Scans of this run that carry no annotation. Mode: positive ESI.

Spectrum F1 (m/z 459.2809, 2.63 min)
433.283,3.4
364.219,6.7
362.198,4.9
361.199,14.3
360.192,54.7
348.186,3.2
264.143,21.2
263.141,100.0
217.137,4.3
197.129,14.2
195.113,5.5
169.137,40.3
126.057,4.2
110.072,3.4
98.060,6.6
70.066,8.6

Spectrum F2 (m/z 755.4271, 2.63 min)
613.784,9.5
562.296,9.9
538.240,9.9
534.241,7.5
527.310,15.8
511.231,10.7
475.212,10.7
461.254,9.5
441.253,32.0
440.257,60.5
439.270,14.6
423.222,11.1
397.150,10.3
392.174,9.9
382.215,11.1
381.169,7.9
380.224,7.9
351.219,9.5
348.120,10.7
343.201,13.8
335.173,13.8
333.146,10.7
326.195,20.6
310.217,8.3
309.161,19.4
259.081,13.0
258.128,11.9
230.164,15.4
229.153,100.0
213.130,13.0
212.106,68.0
195.072,24.9
184.108,9.9
167.081,20.2
166.085,11.1
115.055,13.0

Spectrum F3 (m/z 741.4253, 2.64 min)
677.362,9.9
594.314,19.2
578.278,10.9
570.274,10.6
513.282,22.9
512.616,14.9
512.282,50.7
505.254,11.9
498.266,9.6
494.282,12.9
485.277,19.9
484.294,14.9
477.256,9.9
461.282,13.9
440.311,16.2
439.291,21.5
400.194,12.6
399.207,13.9
365.230,36.4
347.205,11.9
337.223,53.0
336.131,10.6
302.150,10.9
285.184,13.6
251.151,15.9
245.128,36.7
244.147,9.6
231.118,10.9
230.114,100.0
217.129,18.5
213.078,9.3
211.138,14.6
183.149,26.1
183.069,10.6
156.088,11.6
155.084,19.2

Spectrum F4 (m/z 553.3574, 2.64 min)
491.240,17.1
461.200,8.2
440.254,18.7
439.201,8.5
420.147,7.9
405.228,9.2
401.250,8.9
375.183,8.5
328.212,10.2
327.213,23.3
326.207,100.0
325.788,7.9
310.161,10.5
289.016,7.9
274.129,8.9
272.169,8.2
267.156,7.9
251.114,10.2
229.158,89.5
228.138,9.5
217.135,9.5
213.122,23.3
212.103,8.2
211.147,11.5
201.127,18.0
200.138,23.6
185.160,11.8
183.083,8.9
165.052,9.8
155.118,8.2
141.097,9.8
133.069,9.8
125.068,11.5
110.065,8.9
86.093,8.2
70.069,11.1

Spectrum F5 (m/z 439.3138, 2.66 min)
327.212,3.5
326.208,14.6
324.231,4.5
229.154,21.5
212.149,10.2
211.146,100.0
184.152,7.3
183.151,83.6
116.072,12.2
98.061,3.5
86.097,10.4
70.065,10.1

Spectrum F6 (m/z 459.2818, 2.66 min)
364.226,7.9
361.196,13.0
360.193,100.0
348.185,4.0
347.063,3.1
318.205,4.5
294.182,3.8
264.141,11.1
263.141,91.9
261.158,3.2
222.123,3.2
197.127,13.7
195.115,8.4
169.136,28.6
166.085,4.6
123.116,3.2
98.061,5.5
72.083,4.8
70.069,12.5

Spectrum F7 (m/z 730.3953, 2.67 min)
489.300,5.0
488.280,12.5
487.200,8.9
459.201,8.4
391.234,4.7
341.136,4.9
340.132,17.7
326.199,3.3
312.135,3.4
257.095,3.4
245.170,13.1
244.168,100.0
243.078,3.4
227.135,3.9
226.155,9.7
218.136,6.5
217.134,40.7
167.085,4.3
147.114,6.6
84.082,3.1
70.066,3.6

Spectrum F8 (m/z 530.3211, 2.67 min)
485.269,3.6
472.299,3.7
393.213,8.2
384.239,6.0
383.227,27.3
376.233,4.0
337.222,7.5
302.151,7.7
288.171,6.2
286.177,39.2
284.149,4.2
270.140,4.8
268.172,3.8
256.145,5.2
245.133,20.2
244.130,3.4
233.055,4.5
231.158,6.6
230.159,11.8
229.156,100.0
218.139,4.1
217.133,32.5
213.125,3.5
195.134,4.2
192.031,3.6
183.150,5.8
173.091,10.0
165.066,5.5
155.081,28.2
137.069,3.4
128.089,4.7
127.087,27.6
121.087,4.1
120.085,9.2
86.099,4.3
70.066,3.7

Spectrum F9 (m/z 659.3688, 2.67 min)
600.420,5.5
593.226,4.7
590.265,4.2
542.263,6.4
491.253,25.0
490.238,5.2
461.282,4.5
457.730,5.1
440.294,4.2
413.221,8.7
387.229,5.7
381.207,5.2
369.207,5.2
353.253,4.2
345.181,21.7
344.183,100.0
326.184,6.8
317.170,4.9
316.167,18.5
299.156,4.7
298.161,10.2
289.167,4.1
288.160,4.9
245.126,6.8
241.171,4.1
229.143,8.1
227.104,37.9
218.132,4.1
217.130,11.3
212.093,5.7
203.130,4.7
201.109,7.7
199.110,15.0
169.098,47.5
141.097,10.2
121.080,5.5

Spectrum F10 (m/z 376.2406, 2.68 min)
349.202,9.3
325.156,8.2
322.110,11.9
263.141,6.3
240.133,7.4
239.137,8.6
230.158,15.6
229.153,100.0
222.075,13.8
219.140,11.5
211.138,8.9
209.133,8.9
206.139,7.4
197.134,10.0
183.154,10.0
169.089,7.4
166.082,14.9
164.006,10.0
156.080,23.8
154.072,10.0
137.106,14.9
134.093,12.3
126.111,7.4
120.083,19.3
116.073,10.4
103.053,9.3
102.052,11.2
86.099,8.2

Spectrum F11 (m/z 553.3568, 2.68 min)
514.754,7.4
471.219,7.1
439.187,11.3
432.147,10.0
405.206,9.0
370.175,9.0
355.149,8.4
350.193,9.6
348.137,8.7
344.172,10.3
328.128,7.7
327.209,19.6
326.209,100.0
314.114,9.6
301.921,7.4
282.112,15.8
259.041,10.0
257.095,9.3
253.094,9.0
247.127,10.0
233.133,8.4
230.158,19.3
229.153,74.0
228.138,12.2
214.131,6.8
213.124,29.3
212.103,11.3
211.110,8.0
200.143,19.0
195.077,11.6
193.101,8.4
183.116,7.7
169.097,8.4
132.085,7.4
130.057,8.7
113.109,7.4

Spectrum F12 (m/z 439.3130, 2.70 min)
326.206,10.5
324.233,4.7
229.155,19.8
212.149,9.3
211.145,100.0
184.154,6.4
183.150,91.0
126.054,3.1
116.072,10.0
98.061,5.8
86.098,10.8
70.065,11.1

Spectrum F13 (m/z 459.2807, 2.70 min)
410.031,3.8
400.714,3.8
364.224,9.5
362.190,5.5
361.187,9.6
360.193,78.8
358.737,4.7
348.185,4.0
346.208,4.4
318.212,5.2
297.178,4.7
264.141,31.6
263.140,100.0
255.085,3.5
252.061,5.4
245.126,4.0
239.067,4.4
217.126,4.2
215.074,3.5
214.131,3.8
213.139,5.5
210.083,5.4
202.087,5.9
197.129,23.8
195.111,5.2
182.093,4.0
170.139,3.7
169.137,25.4
167.122,4.2
166.095,3.7
155.094,4.1
132.078,3.8
126.054,7.8
98.061,3.5
71.070,5.0
70.066,11.8

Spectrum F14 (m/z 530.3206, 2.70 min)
446.669,3.0
393.210,4.4
384.232,5.2
383.228,17.8
337.233,5.6
302.156,6.2
290.230,3.4
287.169,5.3
286.176,34.8
284.137,6.3
269.151,4.4
246.136,3.3
245.133,6.8
230.157,15.6
229.155,100.0
218.141,5.5
217.135,13.0
183.151,8.0
155.081,32.5
127.089,18.6
120.083,12.0
70.064,4.0

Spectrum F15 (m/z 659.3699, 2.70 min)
588.296,3.9
492.250,5.3
491.246,14.5
374.167,3.6
346.186,4.4
345.184,16.5
344.183,100.0
326.174,6.8
316.169,11.7
299.164,3.4
298.156,7.6
247.130,11.3
245.129,9.2
229.117,14.9
228.105,8.0
227.104,38.2
217.135,20.6
200.107,4.4
199.109,22.2
170.098,3.6
169.098,29.4
141.102,10.5
120.081,9.6
70.064,4.6

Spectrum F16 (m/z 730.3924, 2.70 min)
585.335,7.2
583.270,6.4
568.229,6.1
551.302,9.0
549.792,9.3
530.314,6.1
512.270,7.8
488.284,26.7
487.197,9.6
460.666,6.1
439.299,7.5
437.276,9.9
391.236,14.8
361.192,5.8
342.150,7.2
341.151,6.1
340.132,20.6
315.097,10.1
312.185,9.6
301.191,11.6
292.156,8.7
266.177,9.0
246.147,8.1
245.160,24.4
244.168,100.0
229.150,13.6
227.176,8.4
226.156,14.8
218.132,7.0
217.136,44.1
187.099,9.6
181.131,6.7
147.111,5.8
101.108,9.9
84.082,14.8
70.065,21.4

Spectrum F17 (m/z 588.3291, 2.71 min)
582.244,8.2
512.197,12.2
491.245,19.2
442.242,7.9
434.229,9.1
385.099,11.2
384.212,9.1
376.159,8.8
346.165,7.9
345.183,11.9
344.185,100.0
324.237,8.2
275.069,10.0
270.102,8.2
247.132,19.8
246.136,18.2
245.123,27.3
231.064,8.5
230.130,10.0
229.119,13.4
227.109,39.5
218.127,8.2
217.133,52.0
213.152,11.5
211.131,10.3
201.127,11.2
197.170,7.6
192.897,7.9
189.136,7.6
183.084,7.9
167.081,10.0
166.085,7.3
155.078,14.6
154.056,9.7
86.099,7.9
70.058,9.7

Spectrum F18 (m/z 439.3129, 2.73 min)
326.209,15.1
324.234,4.5
255.173,3.8
230.155,4.4
229.155,34.3
212.147,15.3
211.145,100.0
184.152,10.1
183.151,95.1
126.057,3.8
116.072,13.9
86.096,14.6
70.065,11.6

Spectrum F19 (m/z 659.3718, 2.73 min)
588.302,3.6
492.251,4.3
491.251,11.0
413.217,5.0
345.185,17.7
344.183,100.0
326.169,4.8
317.168,3.8
316.165,19.8
298.154,6.8
247.128,5.8
245.125,10.7
229.119,8.7
228.103,3.3
227.103,37.3
217.134,6.4
199.108,21.1
183.111,4.1
169.098,31.2
141.103,15.3
120.082,5.2

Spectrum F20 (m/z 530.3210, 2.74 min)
496.268,3.5
488.278,3.4
484.286,3.5
461.158,3.7
417.225,4.6
393.215,4.6
383.229,27.3
371.220,5.9
337.229,3.5
302.154,10.9
287.174,4.0
286.174,38.6
268.162,3.6
252.142,12.0
249.104,3.2
245.132,9.6
241.112,3.5
240.177,3.5
232.082,3.4
230.163,9.3
229.156,100.0
227.128,3.7
218.141,3.1
217.133,10.4
214.140,3.6
188.144,3.5
184.146,3.3
183.150,11.4
165.060,3.6
155.081,34.3
146.100,4.1
134.085,3.5
127.091,16.2
121.087,6.8
120.081,5.1
70.067,7.5

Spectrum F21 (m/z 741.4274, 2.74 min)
724.383,14.9
595.326,13.4
594.319,6.8
513.292,7.4
512.287,44.4
485.293,13.2
484.287,34.7
440.244,7.1
399.205,10.3
371.213,6.6
370.210,6.1
366.234,7.1
365.216,36.2
338.229,16.5
337.226,34.3
302.145,6.1
284.144,12.1
269.164,6.8
268.168,7.6
266.312,6.3
257.128,7.8
253.137,10.3
252.137,16.6
245.130,39.6
240.163,16.6
230.115,100.0
224.141,7.6
217.133,23.1
213.096,6.8
188.140,20.7
183.149,42.3
181.088,5.8
155.083,23.9
133.065,6.3
116.069,8.6
70.064,6.1

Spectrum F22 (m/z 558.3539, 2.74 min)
517.679,3.4
487.672,3.5
486.223,3.6
361.195,17.9
360.193,100.0
328.230,3.4
264.142,16.7
263.140,81.2
252.096,3.0
247.157,3.0
201.127,3.5
195.112,4.5
171.146,7.8

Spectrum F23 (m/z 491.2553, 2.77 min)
453.254,8.7
394.183,6.2
377.177,11.9
376.164,36.8
370.162,6.9
360.186,16.2
358.182,8.5
357.169,8.0
328.169,16.2
326.202,8.0
307.093,7.6
299.070,7.3
263.145,21.5
251.131,6.4
245.130,46.2
230.097,6.2
229.101,30.0
217.134,100.0
213.102,6.2
202.114,6.9
201.107,37.1
199.114,9.6
181.094,25.9
175.084,6.4
171.994,7.8
153.069,6.9
136.078,7.1
125.074,7.6
121.083,8.2
120.081,24.9
116.069,17.6
109.998,6.2
106.050,6.6
104.055,37.5
98.061,7.8
70.069,8.5

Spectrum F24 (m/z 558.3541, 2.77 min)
541.795,4.7
362.186,4.4
361.198,21.6
360.193,100.0
349.775,3.1
344.183,4.1
327.216,5.8
296.135,3.0
264.140,25.9
263.139,57.8
229.153,4.0
213.120,5.2
211.138,3.0
199.146,5.8
197.125,5.0
195.115,6.5
166.089,6.2
126.058,3.8
116.063,3.4
112.094,3.1

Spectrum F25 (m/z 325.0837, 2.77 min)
325.080,8.6
322.185,6.7
304.118,7.5
298.112,9.4
285.203,6.4
275.132,7.0
269.013,8.9
261.127,7.0
240.143,9.9
206.031,17.7
192.030,29.5
191.040,12.3
190.032,100.0
183.049,6.4
181.057,7.5
179.036,10.5
178.031,8.9
173.062,7.5
172.042,60.6
170.143,8.0
163.019,13.7
159.032,13.9
150.055,7.0
148.017,11.8
146.030,56.8
138.100,6.4
138.010,6.2
137.009,15.0
136.085,8.6
130.049,7.5
120.041,9.1
114.066,5.6
101.031,8.3
100.021,15.8
99.029,8.0
84.082,8.3

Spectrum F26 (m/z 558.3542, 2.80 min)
556.342,5.3
482.226,4.2
453.172,4.8
452.210,4.5
447.195,5.3
415.171,4.0
371.193,5.8
369.121,3.7
364.166,4.8
363.145,4.0
362.181,5.1
361.195,17.6
360.193,100.0
351.088,4.7
328.220,3.8
328.128,4.0
300.174,3.7
296.047,3.7
286.097,4.2
284.687,5.0
265.149,3.8
264.147,22.9
263.138,98.0
230.154,5.6
215.102,5.3
199.099,5.0
197.134,10.0
196.133,3.5
186.089,5.1
171.150,4.0
169.097,4.0
168.120,4.7
168.054,7.0
167.081,6.6
98.061,3.8
70.069,3.7

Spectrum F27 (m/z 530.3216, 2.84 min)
383.225,9.3
376.221,3.3
302.149,6.8
286.181,12.0
284.138,5.7
256.149,3.1
252.137,3.1
245.131,3.6
230.160,10.4
229.156,100.0
217.134,8.1
183.155,3.8
155.082,26.6
128.091,4.3
127.088,26.1
120.081,8.8
70.068,3.1

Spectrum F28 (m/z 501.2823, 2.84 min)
476.240,11.1
408.188,5.5
390.177,5.9
387.193,12.2
380.200,5.4
365.223,11.3
338.230,8.6
337.225,37.9
329.189,10.7
301.185,6.4
269.163,7.6
261.127,13.3
252.135,13.8
245.132,13.6
240.172,14.9
233.132,13.4
231.117,24.5
230.115,100.0
229.096,17.9
217.135,15.2
215.102,6.5
214.093,8.8
213.087,15.4
211.150,6.7
204.139,6.7
184.073,8.0
183.149,20.2
156.087,9.5
155.081,42.3
136.079,11.5
134.071,7.4
133.061,6.9
130.064,7.3
121.059,4.8
120.083,6.2
70.067,18.6

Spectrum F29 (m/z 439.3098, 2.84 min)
394.196,8.4
389.210,11.5
381.182,8.4
378.201,8.9
371.206,8.4
327.205,8.1
326.203,65.2
321.169,9.2
305.175,7.6
303.674,7.3
303.187,7.3
248.170,8.9
245.127,17.3
243.175,7.3
233.123,7.6
230.155,13.4
229.155,100.0
227.157,8.6
226.156,18.1
218.139,8.1
217.126,11.3
213.134,9.7
212.149,7.3
211.143,19.6
183.153,63.6
167.172,11.3
161.097,8.9
141.105,8.4
129.106,14.4
126.054,7.6
116.073,9.2
104.052,7.3
100.111,7.1
98.062,11.5
86.096,11.5
70.066,11.3

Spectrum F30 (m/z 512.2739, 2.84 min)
503.289,14.5
501.236,10.3
499.226,14.1
431.233,9.9
422.188,11.2
416.185,12.0
411.246,11.2
405.206,10.3
401.187,9.9
367.164,13.2
359.211,42.6
342.165,13.6
314.295,13.2
303.152,12.4
302.176,10.3
300.086,11.6
289.027,12.8
286.173,9.9
284.128,11.2
261.127,11.2
260.123,17.8
255.106,11.2
245.137,13.6
239.137,12.0
233.133,12.8
230.123,14.5
229.153,16.1
217.131,30.6
187.090,9.5
177.063,9.5
137.073,12.4
136.076,100.0
126.061,12.4
120.087,16.5
116.077,10.3
110.086,16.5

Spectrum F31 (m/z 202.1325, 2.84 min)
186.063,4.7
185.073,4.9
172.084,7.3
161.080,9.4
160.063,10.7
159.070,100.0
158.061,10.0
130.064,4.2
104.058,4.2

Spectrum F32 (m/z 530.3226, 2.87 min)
302.153,5.1
284.140,8.1
274.159,4.4
230.158,9.3
229.156,100.0
217.132,4.8
155.082,24.8
127.089,19.2
120.083,4.4
70.065,4.1

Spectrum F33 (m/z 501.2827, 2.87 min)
484.283,13.9
476.250,7.1
466.788,7.3
420.185,9.9
399.215,7.3
391.190,10.1
366.216,9.7
365.219,23.9
338.709,7.1
337.224,37.8
329.193,13.9
310.161,6.9
302.153,8.8
301.188,16.5
269.161,9.5
262.125,12.0
261.122,36.9
252.136,26.9
248.133,6.8
245.129,26.9
240.177,7.3
233.130,21.0
231.118,14.2
230.114,100.0
224.138,15.2
217.136,45.8
213.090,50.8
204.143,11.6
185.085,8.8
184.142,9.5
183.151,45.9
155.081,70.4
136.077,31.5
133.064,8.5
120.084,16.5
70.067,14.6

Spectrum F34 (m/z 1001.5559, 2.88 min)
773.409,12.4
745.389,7.8
744.402,9.9
742.423,7.2
596.341,7.2
595.309,7.2
594.321,49.3
577.290,9.3
528.277,11.5
524.299,7.2
513.295,6.6
505.231,7.8
480.283,6.8
434.273,8.2
408.181,14.4
390.188,8.0
365.221,62.7
353.661,6.6
344.184,6.6
338.225,13.6
337.222,56.7
268.161,6.8
261.125,43.3
253.135,6.8
252.135,16.7
245.126,12.0
240.172,7.2
233.127,21.7
230.117,100.0
188.103,8.2
184.155,9.9
183.152,21.0
156.086,13.6
155.081,9.3
136.078,6.8
121.087,7.6

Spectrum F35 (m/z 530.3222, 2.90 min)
302.149,3.7
284.139,8.3
230.159,10.6
229.156,100.0
217.135,3.9
155.082,24.2
127.088,25.8
70.066,3.0

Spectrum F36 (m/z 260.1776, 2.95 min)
240.103,13.6
212.111,32.7
203.094,17.7
198.087,12.9
186.095,36.1
178.039,17.0
177.071,20.4
176.072,25.2
175.066,100.0
172.074,19.1
163.068,18.4
159.068,51.0
158.058,16.3
147.072,15.0
146.057,23.8
137.076,27.2
120.072,22.5

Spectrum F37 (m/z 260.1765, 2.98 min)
242.152,19.3
214.112,9.8
199.080,12.6
198.137,10.2
188.146,10.2
186.091,27.2
184.085,10.6
176.063,11.8
175.062,100.0
173.082,10.6
172.075,39.8
159.076,42.9
148.071,12.6
147.069,18.1
146.061,13.0
144.042,11.8
133.054,13.0

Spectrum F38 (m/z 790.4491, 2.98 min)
627.359,9.6
605.820,5.8
584.194,6.1
530.300,18.0
485.292,5.2
484.286,5.4
415.194,5.4
409.193,9.9
408.194,7.7
390.169,8.2
385.225,10.5
384.225,18.3
383.230,100.0
360.187,5.2
351.924,5.4
339.117,5.8
337.215,13.8
326.202,8.4
318.137,5.4
287.180,8.4
286.171,19.7
274.129,5.2
261.122,26.2
256.860,5.4
245.134,15.0
234.116,5.1
233.130,29.2
230.152,15.9
229.153,64.7
217.131,8.7
183.087,5.8
155.080,10.3
136.070,7.7
121.094,5.9
120.082,5.9
70.069,5.4

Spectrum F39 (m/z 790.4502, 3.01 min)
772.401,3.6
631.324,4.2
563.277,3.9
562.259,3.7
533.371,3.8
530.292,17.7
505.241,11.2
470.706,4.1
458.179,3.6
419.050,4.1
408.195,6.3
397.187,3.5
391.192,3.8
390.173,12.1
387.203,4.4
385.244,5.1
384.229,30.4
384.111,4.5
383.228,100.0
364.189,3.6
362.181,6.3
342.176,7.8
289.124,3.8
286.176,22.1
262.127,5.1
261.122,25.3
256.155,4.2
252.130,10.6
240.176,3.5
233.130,30.4
229.154,58.1
217.135,13.2
155.083,6.6
136.080,6.7
120.083,6.6
70.061,3.9

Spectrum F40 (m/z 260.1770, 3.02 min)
214.140,15.9
190.083,13.0
188.073,28.0
187.090,17.4
185.073,16.4
176.071,12.1
175.065,100.0
174.067,13.0
173.082,12.1
172.956,14.5
172.075,25.6
162.056,36.2
161.048,15.5
159.070,28.0
154.064,9.7
149.073,14.0
147.070,11.6
146.054,16.9
144.042,9.7
143.073,9.7
130.078,13.5
120.086,17.4

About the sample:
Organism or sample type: Pseudomonas aeruginosa
Instrument: microTOF LC
Preparation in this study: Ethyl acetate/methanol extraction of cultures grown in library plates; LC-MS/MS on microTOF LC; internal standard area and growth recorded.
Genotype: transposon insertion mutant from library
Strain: PA14
Extract: ethyl acetate/methanol
Title: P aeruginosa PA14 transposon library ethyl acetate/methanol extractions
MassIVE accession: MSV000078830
